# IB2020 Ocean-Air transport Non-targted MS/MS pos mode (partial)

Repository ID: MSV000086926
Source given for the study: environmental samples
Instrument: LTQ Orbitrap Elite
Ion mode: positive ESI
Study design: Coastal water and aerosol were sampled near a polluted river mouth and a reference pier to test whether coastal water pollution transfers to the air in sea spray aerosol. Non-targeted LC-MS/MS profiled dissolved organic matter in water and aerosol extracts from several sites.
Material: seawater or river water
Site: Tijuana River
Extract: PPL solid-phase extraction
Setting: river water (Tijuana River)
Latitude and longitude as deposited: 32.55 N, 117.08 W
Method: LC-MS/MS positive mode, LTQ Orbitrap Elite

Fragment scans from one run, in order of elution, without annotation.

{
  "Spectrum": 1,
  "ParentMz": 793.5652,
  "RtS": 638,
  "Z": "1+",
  "msms": [[793.5624, 100], [793.7457, 3]]
}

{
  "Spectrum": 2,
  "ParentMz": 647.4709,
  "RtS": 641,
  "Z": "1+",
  "msms": [[647.4682, 100], [647.6026, 3]]
}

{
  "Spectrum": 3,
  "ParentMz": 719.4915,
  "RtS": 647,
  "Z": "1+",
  "msms": [[719.4888, 100], [719.6464, 3]]
}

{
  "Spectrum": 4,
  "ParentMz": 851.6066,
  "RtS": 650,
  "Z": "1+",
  "msms": [[851.6029, 100], [851.8066, 3]]
}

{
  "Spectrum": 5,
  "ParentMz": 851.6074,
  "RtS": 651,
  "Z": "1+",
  "msms": [[851.6021, 100], [851.7406, 4], [851.8057, 4]]
}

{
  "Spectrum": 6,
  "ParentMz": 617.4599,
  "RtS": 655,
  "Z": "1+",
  "msms": [[617.4573, 100]]
}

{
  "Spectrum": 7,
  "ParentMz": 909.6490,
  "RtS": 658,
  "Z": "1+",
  "msms": [[909.6447, 100], [909.7958, 5], [909.8694, 4]]
}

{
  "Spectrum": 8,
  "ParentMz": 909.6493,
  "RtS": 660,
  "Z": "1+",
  "msms": [[909.6440, 100], [909.8692, 3]]
}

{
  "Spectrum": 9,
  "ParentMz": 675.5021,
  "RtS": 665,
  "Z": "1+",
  "msms": [[675.4996, 100]]
}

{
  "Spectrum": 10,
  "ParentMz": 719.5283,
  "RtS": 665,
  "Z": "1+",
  "msms": [[719.5271, 100], [86.0062, 1]]
}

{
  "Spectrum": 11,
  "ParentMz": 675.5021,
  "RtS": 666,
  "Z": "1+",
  "msms": [[675.4993, 100]]
}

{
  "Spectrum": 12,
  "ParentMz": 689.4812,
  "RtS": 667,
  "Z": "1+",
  "msms": [[689.4785, 100]]
}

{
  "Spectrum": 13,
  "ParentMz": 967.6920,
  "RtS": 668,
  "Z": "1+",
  "msms": [[967.6865, 100], [967.8517, 5], [967.9323, 4]]
}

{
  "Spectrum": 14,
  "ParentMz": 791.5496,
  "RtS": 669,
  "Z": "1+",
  "msms": [[791.5452, 100]]
}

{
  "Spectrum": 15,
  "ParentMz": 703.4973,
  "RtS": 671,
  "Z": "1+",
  "msms": [[703.4940, 100]]
}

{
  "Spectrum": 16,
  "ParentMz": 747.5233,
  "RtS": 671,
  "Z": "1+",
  "msms": [[747.5195, 100], [747.6852, 3], [747.6364, 3]]
}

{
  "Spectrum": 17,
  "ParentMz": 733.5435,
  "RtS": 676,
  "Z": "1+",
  "msms": [[733.5389, 100]]
}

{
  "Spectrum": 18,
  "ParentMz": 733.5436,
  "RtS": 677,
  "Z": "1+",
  "msms": [[733.5407, 100]]
}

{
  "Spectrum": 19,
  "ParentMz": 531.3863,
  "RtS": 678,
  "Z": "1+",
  "msms": [[531.3842, 100]]
}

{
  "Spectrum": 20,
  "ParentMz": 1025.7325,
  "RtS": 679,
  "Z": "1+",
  "msms": [[1025.7269, 100], [1025.9954, 3]]
}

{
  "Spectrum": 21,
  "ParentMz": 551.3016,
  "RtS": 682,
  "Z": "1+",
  "msms": [[551.2974, 100], [523.3074, 3], [524.3071, 3], [522.2813, 1], [520.2748, 1]]
}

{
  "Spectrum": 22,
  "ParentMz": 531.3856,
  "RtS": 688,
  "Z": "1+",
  "msms": [[531.3848, 100]]
}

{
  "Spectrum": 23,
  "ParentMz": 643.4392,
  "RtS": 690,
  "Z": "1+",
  "msms": [[643.4410, 100], [391.1553, 5], [387.2335, 2], [388.2356, 2], [392.1586, 1]]
}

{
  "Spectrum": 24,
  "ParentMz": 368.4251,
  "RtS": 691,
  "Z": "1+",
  "msms": [[368.4233, 100], [324.3242, 2]]
}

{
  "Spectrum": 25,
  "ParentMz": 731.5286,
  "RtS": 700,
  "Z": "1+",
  "msms": [[731.5241, 100], [184.0729, 1], [419.2224, 1]]
}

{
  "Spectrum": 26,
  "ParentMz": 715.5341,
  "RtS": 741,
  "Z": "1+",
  "msms": [[715.5305, 100], [714.5009, 2]]
}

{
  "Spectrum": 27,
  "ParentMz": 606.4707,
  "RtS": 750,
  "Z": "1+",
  "msms": [[606.4733, 100], [348.2498, 49], [227.2004, 14], [334.2332, 6], [362.2648, 5], [564.5132, 2]]
}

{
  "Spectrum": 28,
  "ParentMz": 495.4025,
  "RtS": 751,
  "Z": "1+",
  "msms": [[495.4000, 100], [494.5640, 10], [495.5666, 4]]
}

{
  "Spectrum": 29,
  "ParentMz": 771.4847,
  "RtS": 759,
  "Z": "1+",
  "msms": [[567.2942, 100], [566.2864, 38], [195.0020, 7]]
}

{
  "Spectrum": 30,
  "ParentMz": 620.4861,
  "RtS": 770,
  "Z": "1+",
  "msms": [[620.4899, 100], [362.2649, 39], [348.2491, 15], [334.2339, 9], [227.1996, 7], [145.0844, 2], [179.9598, 2], [89.0588, 2], [362.2313, 2], [281.2063, 1], [313.2635, 1]]
}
